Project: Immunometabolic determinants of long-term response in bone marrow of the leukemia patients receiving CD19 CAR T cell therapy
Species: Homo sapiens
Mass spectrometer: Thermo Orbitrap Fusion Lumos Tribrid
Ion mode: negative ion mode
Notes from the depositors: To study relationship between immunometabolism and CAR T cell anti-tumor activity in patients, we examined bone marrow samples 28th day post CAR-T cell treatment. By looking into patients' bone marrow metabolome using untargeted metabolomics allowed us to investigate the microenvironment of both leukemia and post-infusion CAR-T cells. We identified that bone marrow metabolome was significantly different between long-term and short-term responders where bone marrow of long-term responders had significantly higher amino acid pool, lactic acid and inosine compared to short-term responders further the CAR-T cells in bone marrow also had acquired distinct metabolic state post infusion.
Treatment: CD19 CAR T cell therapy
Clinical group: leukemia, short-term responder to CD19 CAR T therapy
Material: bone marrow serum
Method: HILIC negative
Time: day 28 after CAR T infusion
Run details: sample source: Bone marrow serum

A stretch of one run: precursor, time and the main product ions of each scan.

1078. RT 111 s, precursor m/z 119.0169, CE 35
(59.0135 100).

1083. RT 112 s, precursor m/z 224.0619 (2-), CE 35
(79.9570 3) / (96.9597 100) / (224.0616 54) / (351.1638 7).

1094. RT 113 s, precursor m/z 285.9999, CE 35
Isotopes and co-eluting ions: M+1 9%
(59.0134 100) / (99.9253 3) / (100.9331 3) / (116.9280 2) / (141.9571 3) / (142.9436 3).

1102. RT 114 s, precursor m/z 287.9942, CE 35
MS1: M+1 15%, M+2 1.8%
(59.0134 100) / (143.9514 3) / (203.9723 3).

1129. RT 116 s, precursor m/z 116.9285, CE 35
(59.0134 14) / (100.9254 100).

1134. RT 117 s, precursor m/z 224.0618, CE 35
(79.9569 5) / (96.9596 100) / (224.0610 3).

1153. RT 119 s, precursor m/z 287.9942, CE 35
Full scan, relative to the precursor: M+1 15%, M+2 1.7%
(59.0134 100) / (143.9514 4) / (203.9723 3).

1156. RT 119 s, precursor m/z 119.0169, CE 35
(59.0135 100).

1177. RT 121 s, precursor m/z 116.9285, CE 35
(99.9253 100) / (116.9280 62).

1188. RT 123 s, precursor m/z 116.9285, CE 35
(59.0134 16) / (100.9254 100).

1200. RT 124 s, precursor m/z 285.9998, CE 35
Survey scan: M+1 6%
(59.0134 100) / (100.9331 2) / (116.9281 2) / (141.9570 3) / (142.9435 2).

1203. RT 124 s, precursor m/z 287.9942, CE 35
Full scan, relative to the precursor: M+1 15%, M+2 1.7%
(59.0134 100) / (143.9513 4) / (203.9722 3).

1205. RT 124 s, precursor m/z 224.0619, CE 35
(74.9904 2) / (79.9569 6) / (96.9596 100) / (224.0610 3).

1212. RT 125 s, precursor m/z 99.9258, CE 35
(59.0135 100) / (99.9253 2).

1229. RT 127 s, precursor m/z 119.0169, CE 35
(59.0134 100).

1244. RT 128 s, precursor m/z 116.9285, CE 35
(59.0134 16) / (100.9254 100).

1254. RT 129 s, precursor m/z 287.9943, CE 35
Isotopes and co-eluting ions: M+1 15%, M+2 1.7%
(59.0134 100) / (143.9514 3) / (203.9723 3).

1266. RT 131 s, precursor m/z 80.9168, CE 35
(50.7286 1) / (75.9060 1) / (80.9164 100).

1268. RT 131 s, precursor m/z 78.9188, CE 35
(50.7276 1) / (60.0115 1) / (62.4987 1) / (71.9474 1) / (78.9185 100).

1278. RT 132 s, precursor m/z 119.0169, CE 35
(59.0134 100).

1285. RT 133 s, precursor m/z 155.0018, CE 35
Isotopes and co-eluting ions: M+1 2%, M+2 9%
(59.0134 100) / (80.9648 4).

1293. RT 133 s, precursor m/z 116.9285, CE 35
(99.9253 100) / (116.9280 58).

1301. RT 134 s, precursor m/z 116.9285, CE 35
(59.0135 14) / (100.9255 100).

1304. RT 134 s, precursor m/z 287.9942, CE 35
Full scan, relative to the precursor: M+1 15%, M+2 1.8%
(59.0134 100) / (143.9514 3) / (203.9723 3).

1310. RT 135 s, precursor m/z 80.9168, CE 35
(80.9164 100).

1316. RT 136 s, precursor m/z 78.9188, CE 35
(78.9185 100).

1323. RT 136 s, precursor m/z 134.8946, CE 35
(76.9696 2) / (79.9569 4) / (92.0264 2) / (97.9310 2) / (99.9253 65) / (107.0498 4) / (134.8941 100).

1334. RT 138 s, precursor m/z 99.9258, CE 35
(59.0134 100).

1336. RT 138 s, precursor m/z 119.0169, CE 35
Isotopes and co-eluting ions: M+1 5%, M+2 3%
(59.0135 100).

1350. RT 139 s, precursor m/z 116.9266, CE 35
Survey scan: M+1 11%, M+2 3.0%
(99.9253 100) / (116.9280 58).

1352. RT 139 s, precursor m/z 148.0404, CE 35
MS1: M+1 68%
(40.0189 3) / (41.0029 8) / (41.9981 9) / (57.9753 2) / (59.0134 8) / (65.9982 3) / (66.0347 3) / (92.0501 100) / (93.0342 3) / (94.0294 5) / (102.0344 8) / (103.9562 25) / (104.0503 3) / (120.0449 33) / (121.0290 4) / (130.0293 18) / (131.0370 22) / (148.0398 82).

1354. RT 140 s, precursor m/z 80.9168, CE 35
(80.9164 100).

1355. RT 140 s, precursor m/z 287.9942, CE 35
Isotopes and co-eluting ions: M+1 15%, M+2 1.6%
(59.0135 100) / (143.9514 3) / (203.9724 2).

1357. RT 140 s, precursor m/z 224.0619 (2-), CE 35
(79.9570 2) / (96.9596 100) / (224.0611 64) / (351.1625 9).

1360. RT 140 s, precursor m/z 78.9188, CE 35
(78.9185 100).

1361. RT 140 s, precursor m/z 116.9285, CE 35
(59.0134 11) / (100.9254 100).

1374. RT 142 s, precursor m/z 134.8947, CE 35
(41.9982 2) / (51.0476 1) / (65.0143 3) / (75.0084 3) / (76.9696 2) / (79.9570 4) / (88.0904 1) / (92.0266 2) / (98.8525 2) / (99.9253 63) / (107.0498 3) / (134.8940 100).

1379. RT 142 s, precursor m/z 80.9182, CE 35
(80.9164 100).

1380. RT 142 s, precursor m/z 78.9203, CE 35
(78.9185 100).

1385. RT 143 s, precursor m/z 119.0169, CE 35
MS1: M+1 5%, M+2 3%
(59.0134 100).

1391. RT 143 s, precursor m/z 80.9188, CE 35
(80.9164 100).

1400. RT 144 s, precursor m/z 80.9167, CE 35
(80.9164 100).

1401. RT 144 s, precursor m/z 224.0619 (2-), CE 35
(79.9569 2) / (96.9596 100) / (224.0610 62) / (351.1624 8).

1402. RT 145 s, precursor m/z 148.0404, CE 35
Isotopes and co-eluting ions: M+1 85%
(41.0029 6) / (41.9981 12) / (59.0135 9) / (65.0391 2) / (65.9982 3) / (66.0345 4) / (92.0501 100) / (93.0344 4) / (94.0294 6) / (102.0344 13) / (103.9562 20) / (120.0449 32) / (121.0293 4) / (130.0292 17) / (131.0371 25) / (148.0398 91).

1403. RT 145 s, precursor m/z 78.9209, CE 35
(78.9185 100).

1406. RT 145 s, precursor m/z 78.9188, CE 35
(78.9184 100).

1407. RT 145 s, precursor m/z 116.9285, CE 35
(99.9253 100) / (116.9280 59).

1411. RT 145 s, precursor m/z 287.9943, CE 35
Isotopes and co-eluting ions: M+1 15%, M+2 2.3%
(59.0134 100) / (143.9514 3) / (203.9723 3).

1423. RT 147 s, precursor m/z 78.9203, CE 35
(78.9185 100).

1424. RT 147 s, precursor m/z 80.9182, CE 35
(80.9164 100).

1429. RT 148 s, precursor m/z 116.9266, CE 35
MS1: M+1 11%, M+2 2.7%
(59.0134 15) / (100.9254 100).

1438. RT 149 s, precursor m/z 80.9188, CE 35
(80.9164 100).

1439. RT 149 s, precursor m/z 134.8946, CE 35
(41.9982 2) / (79.9571 2) / (92.0263 2) / (99.9253 69) / (107.0497 4) / (134.8940 100).

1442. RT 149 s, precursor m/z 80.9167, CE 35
(80.9164 100).

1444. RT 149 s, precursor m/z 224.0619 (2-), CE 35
(78.9184 3) / (79.9569 2) / (80.9164 3) / (96.9596 100) / (224.0610 62) / (351.1624 9).

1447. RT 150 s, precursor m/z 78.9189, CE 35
(78.9185 100).

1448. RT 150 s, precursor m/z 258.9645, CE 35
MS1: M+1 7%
(78.9185 3) / (80.9164 100).

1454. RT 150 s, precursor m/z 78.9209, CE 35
(78.9184 100).

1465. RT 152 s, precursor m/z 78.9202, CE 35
(78.9185 100).

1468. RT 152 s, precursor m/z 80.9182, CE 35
(80.9164 100).

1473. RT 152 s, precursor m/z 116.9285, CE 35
(99.9253 100) / (116.9280 57).

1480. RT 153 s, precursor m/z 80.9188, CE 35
(80.9164 100).

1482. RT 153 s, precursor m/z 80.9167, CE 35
(80.9164 100).

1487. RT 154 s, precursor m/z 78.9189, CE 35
(78.9185 100).

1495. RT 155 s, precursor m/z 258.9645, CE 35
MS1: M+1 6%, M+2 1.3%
(78.9185 3) / (80.9164 100).

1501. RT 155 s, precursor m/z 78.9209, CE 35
(78.9184 100).

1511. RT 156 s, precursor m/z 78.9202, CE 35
(78.9185 100).

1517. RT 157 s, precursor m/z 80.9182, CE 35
(80.9164 100).

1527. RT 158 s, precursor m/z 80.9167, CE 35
(80.9164 100).

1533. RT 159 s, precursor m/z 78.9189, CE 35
(78.9185 100).

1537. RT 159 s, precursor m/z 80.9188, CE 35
(80.9164 100).

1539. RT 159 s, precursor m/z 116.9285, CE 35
(59.0135 3) / (99.9253 100) / (116.9280 59).

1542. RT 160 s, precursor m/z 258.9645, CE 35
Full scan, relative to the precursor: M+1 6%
(78.9185 2) / (80.9164 100).

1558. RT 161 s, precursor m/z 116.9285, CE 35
(41.0029 4) / (59.0134 28) / (71.0499 3) / (100.9255 100).
